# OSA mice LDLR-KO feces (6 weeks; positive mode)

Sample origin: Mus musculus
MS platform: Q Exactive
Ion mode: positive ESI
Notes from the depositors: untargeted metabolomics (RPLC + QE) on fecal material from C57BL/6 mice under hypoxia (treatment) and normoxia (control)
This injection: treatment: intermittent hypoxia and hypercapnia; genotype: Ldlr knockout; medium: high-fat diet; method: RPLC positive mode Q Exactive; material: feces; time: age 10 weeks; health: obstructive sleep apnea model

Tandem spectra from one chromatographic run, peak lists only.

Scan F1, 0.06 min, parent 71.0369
above 50% of base peak | 56.965
15-50% | 55.055 57.058 67.510
below 15% | 55.018 60.958

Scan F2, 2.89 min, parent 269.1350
above 50% of base peak | 269.135
below 15% | 81.070 84.081 93.070 95.086 107.086 110.071 121.101 135.080 137.060 229.052 233.153 241.133 251.168

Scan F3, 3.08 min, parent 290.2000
above 50% of base peak | 67.055 81.070 93.070 95.086 105.070 107.086 109.065 119.086 121.065 129.055 135.081 145.101 147.067 273.186

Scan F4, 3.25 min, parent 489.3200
above 50% of base peak | 85.029 86.097 95.086 107.087 119.086 120.081 121.101 133.102 145.101 159.117 171.117 173.135 185.133 189.128

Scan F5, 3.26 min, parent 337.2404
above 50% of base peak | 81.070 93.070 95.086 97.029 107.086 109.101 120.081 121.101 123.117 145.050 204.102
15-50% | 69.070 84.081 95.049

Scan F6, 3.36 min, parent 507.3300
above 50% of base peak | 70.065 85.028 86.096 89.060 95.086 107.086 119.086 133.101 145.101 159.117 173.133 180.102 185.133 189.128

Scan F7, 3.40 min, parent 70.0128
above 50% of base peak | 56.965
15-50% | 67.510

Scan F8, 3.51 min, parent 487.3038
above 50% of base peak | 81.070 95.085 107.086 119.086 121.101 133.101 145.101 147.117 157.101 159.117 161.132 173.133 185.133 187.148

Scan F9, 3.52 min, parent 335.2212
above 50% of base peak | 69.070 81.070 93.070 95.085 105.070 107.086 109.101 119.086 121.101 123.117 133.101 147.117 164.070 271.209

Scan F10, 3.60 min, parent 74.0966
above 50% of base peak | 74.097
15-50% | 56.050
below 15% | 57.034 59.522 60.022 60.521 68.527 71.029 72.028

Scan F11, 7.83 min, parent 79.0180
above 50% of base peak | 72.937
15-50% | 56.965
below 15% | 55.935 57.935 67.510 74.938 75.496 76.515
